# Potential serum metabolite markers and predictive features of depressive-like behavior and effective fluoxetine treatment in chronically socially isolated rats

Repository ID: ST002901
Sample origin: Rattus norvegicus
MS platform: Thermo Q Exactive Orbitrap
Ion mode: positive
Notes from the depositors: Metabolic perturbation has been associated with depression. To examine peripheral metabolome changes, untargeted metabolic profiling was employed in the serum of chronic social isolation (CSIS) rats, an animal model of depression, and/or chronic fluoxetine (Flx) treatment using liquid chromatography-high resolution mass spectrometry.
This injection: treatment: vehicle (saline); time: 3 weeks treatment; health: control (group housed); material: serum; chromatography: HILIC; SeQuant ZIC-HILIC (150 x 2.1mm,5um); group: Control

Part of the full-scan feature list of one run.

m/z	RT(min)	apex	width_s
269.959	20.14	2.0e4	26
157.028	20.14	2.0e4	23
182.025	20.14	2.0e4	13
102.034	20.20	3.4e5	23
129.138	20.20	1.2e5	53
84.959	20.20	5.6e4	36
143.997	20.20	4.6e4	33
125.981	20.20	4.0e4	33
142.097	20.20	4.0e4	13
310.985	20.20	3.6e4	26
138.066	20.20	2.3e4	235
144.982	20.25	6.9e5	36
122.547	20.25	3.5e5	20
124.089	20.25	2.2e5	155
193.973	20.25	1.7e5	50
182.031	20.25	1.4e5	43
167.006	20.25	6.9e4	26
168.010	20.25	6.9e4	36
167.005	20.25	5.4e4	33
123.049	20.25	4.1e4	26
312.942	20.25	3.9e4	53
102.535	20.25	3.5e4	33
184.002	20.25	2.9e4	53
237.999	20.25	2.6e4	43
111.039	20.25	2.6e4	17
81.520	20.25	2.6e4	46
157.133	20.25	1.9e4	40
188.128	20.25	1.8e4	33
259.089	20.25	1.7e4	36
83.040	20.31	4.5e4	53
143.011	20.31	3.6e4	36
264.960	20.31	3.4e4	73
181.039	20.31	2.8e4	46
394.300	20.31	2.4e4	89
167.022	20.31	2.4e4	46
212.979	20.31	2.3e4	69
234.949	20.31	2.2e4	50
80.037	20.31	1.8e4	132
104.107	20.36	1.6e6	30
114.066	20.36	4.8e5	43
103.123	20.36	1.4e5	16
220.934	20.36	5.3e4	89
413.265	20.36	4.8e4	89
252.126	20.36	3.4e4	16
116.080	20.36	3.2e4	277
168.065	20.36	2.8e4	301
370.956	20.36	2.7e4	60
187.126	20.36	2.4e4	13
438.943	20.36	2.1e4	36
195.057	20.36	2.0e4	33
152.100	20.36	2.0e4	182
252.078	20.36	1.9e4	66
256.263	20.36	1.9e4	63
83.044	20.36	1.9e4	112
133.086	20.36	1.8e4	36
195.138	20.36	1.7e4	36
384.346	20.36	1.7e4	59
195.122	20.42	3.2e5	764
140.081	20.42	2.4e4	304
288.921	20.42	2.3e4	83
172.133	20.42	2.0e4	423
242.925	20.42	1.7e4	36
192.102	20.42	1.7e4	13
165.102	20.42	1.7e4	73
132.102	20.47	6.5e5	16
100.072	20.47	3.1e4	56
204.123	20.47	2.4e4	258
189.073	20.53	7.1e4	86
132.080	20.53	2.1e4	261
195.087	20.53	2.1e4	36
134.060	20.53	1.8e4	139
118.086	20.58	1.3e6	49
64.016	20.58	7.9e5	23
160.181	20.58	6.7e4	215
193.143	20.58	1.9e4	109
164.067	20.58	1.9e4	36
145.097	20.58	1.7e4	83
102.055	20.64	2.6e5	16
123.083	20.69	4.0e4	43
274.139	20.75	5.5e4	26
172.058	20.75	2.2e4	334
130.122	20.80	2.3e4	238
64.016	20.86	8.2e5	27
141.113	20.86	2.7e5	43
102.055	20.86	2.5e5	20
258.109	20.86	2.1e4	69
106.086	20.86	2.0e4	162
83.076	20.91	1.9e4	50
170.096	20.91	1.8e4	135
218.161	21.02	2.4e4	13
238.082	21.02	2.4e4	26
239.089	21.02	1.8e4	96
238.027	21.13	2.3e4	122
187.126	21.13	2.3e4	188
132.987	21.13	2.2e4	36
874.693	21.13	2.1e4	36
286.237	21.13	1.7e4	83
64.016	21.19	7.9e5	20
102.055	21.19	2.5e5	36
83.040	21.19	4.0e4	43
